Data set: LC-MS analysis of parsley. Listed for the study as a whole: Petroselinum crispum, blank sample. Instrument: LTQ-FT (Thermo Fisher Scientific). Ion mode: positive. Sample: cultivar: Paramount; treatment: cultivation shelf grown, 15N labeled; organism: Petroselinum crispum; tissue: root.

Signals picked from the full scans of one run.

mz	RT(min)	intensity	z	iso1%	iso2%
343.0822	14.72	3.5e4	-	-	-
210.0602	14.72	3.4e4	-	-	-
439.9835	14.72	2.6e4	-	-	-
614.2877	14.75	3.6e4	-	-	-
552.8628	14.75	2.9e4	-	-	-
210.0608	14.81	5.7e4	-	-	-
601.0462	14.81	3.6e4	-	-	-
691.0857	14.81	2.8e4	-	-	-
230.9900	14.84	8.2e4	-	-	-
211.0568	14.84	3.2e4	1	15	-
211.0579	14.90	8.6e4	1	6	-
403.0846	14.90	7.1e4	1	10	-
211.0571	14.90	4.6e4	1	11	-
614.2991	14.90	3.5e4	-	-	-
691.0748	14.90	3.1e4	-	-	-
552.8702	14.90	3.0e4	-	-	-
402.0877	14.93	4.9e4	-	-	-
823.0341	14.96	5.7e4	1	36	-
612.0818	14.96	3.3e4	2	63	-
614.3226	14.96	3.0e4	-	-	-
385.0612	14.96	2.7e4	-	-	-
552.8928	14.96	2.6e4	-	-	-
839.1018	14.99	3.1e4	-	-	-
599.0573	15.01	5.1e4	-	-	-
516.0680	15.01	3.7e4	2	41	-
614.3078	15.01	2.6e4	-	-	-
423.0169	15.04	1.1e5	-	-	-
632.0107	15.04	4.3e4	1	27	-
439.9838	15.04	4.1e4	-	-	-
210.0608	15.07	5.7e4	1	6	-
409.0191	15.13	8.2e4	1	12	-
614.2986	15.13	3.3e4	-	-	-
524.1018	15.16	3.8e4	2	46	-
646.0673	15.16	3.1e4	-	-	-
552.8679	15.16	2.9e4	-	-	-
614.2882	15.19	3.1e4	-	-	-
552.1769	15.22	3.9e4	-	-	-
615.1252	15.22	3.3e4	1	26	-
532.1358	15.25	2.7e4	2	48	-
591.1125	15.25	2.7e4	2	60	-
855.1700	15.32	5.2e4	1	39	13
614.2697	15.32	3.0e4	-	-	-
691.0558	15.32	2.7e4	-	-	-
552.8464	15.32	2.7e4	-	-	-
617.1139	15.35	3.5e4	-	-	-
455.0480	15.38	1.0e5	-	-	-
663.1426	15.38	4.6e4	1	29	-
588.0616	15.61	2.9e4	-	-	-
531.0639	16.20	3.1e4	-	-	-
261.0864	17.31	6.0e4	1	10	-
471.1834	17.69	6.8e4	1	23	-
525.1939	18.04	7.9e4	1	24	-
523.2034	18.18	2.7e4	1	26	-
379.0998	18.50	4.5e4	-	-	-
719.2366	18.53	4.5e4	1	31	-
698.3069	18.53	4.0e4	-	-	-
489.2071	18.60	3.7e4	1	21	-
359.1675	18.85	8.2e4	1	11	2
699.3029	18.85	2.9e4	-	-	-
471.2198	19.28	6.1e4	1	19	5
265.0813	20.33	9.7e4	-	-	-
491.1920	20.33	9.6e4	1	16	-
651.2184	20.33	8.2e4	1	25	-
343.0821	20.33	8.0e4	-	-	-
621.1867	20.33	7.1e4	1	28	-
607.2076	20.33	5.3e4	-	-	-
638.2133	20.33	4.6e4	1	64	-
614.2931	20.33	3.7e4	-	-	-
310.0850	20.33	3.5e4	-	-	-
552.8664	20.33	3.1e4	-	-	-
691.0768	20.33	3.1e4	-	-	-
537.1578	20.33	2.8e4	-	-	-
503.1089	20.33	2.6e4	-	-	-
517.7189	20.35	3.5e4	-	-	-
519.2119	20.35	3.5e4	1	24	-
562.9518	20.35	3.2e4	-	-	-
614.2833	20.35	3.2e4	-	-	-
964.8248	20.35	3.1e4	-	-	-
843.0973	20.35	3.0e4	-	-	-
691.0625	20.35	3.0e4	-	-	-
962.2464	20.35	2.9e4	-	-	-
750.2041	20.35	2.8e4	-	-	-
516.9756	20.35	2.8e4	-	-	-
967.4168	20.35	2.6e4	-	-	-
561.1970	20.35	2.5e4	-	-	-
562.0731	20.35	2.5e4	-	-	-
323.0867	20.38	5.0e4	-	-	-
281.1229	20.38	4.9e4	-	-	-
823.0336	20.38	4.8e4	1	29	-
385.0611	20.38	3.5e4	-	-	-
210.0607	20.38	3.1e4	-	-	-
193.0343	20.38	2.7e4	-	-	-
325.1257	20.41	7.6e4	1	13	-
601.0456	20.41	2.8e4	-	-	-
1206.0784	20.41	2.7e4	-	-	-
409.0190	20.44	5.3e4	1	11	-
550.1973	20.47	6.7e4	-	-	-
551.1946	20.47	5.7e4	1	19	-
778.1091	20.50	7.2e4	1	79	23
749.1558	20.50	3.1e4	1	27	9
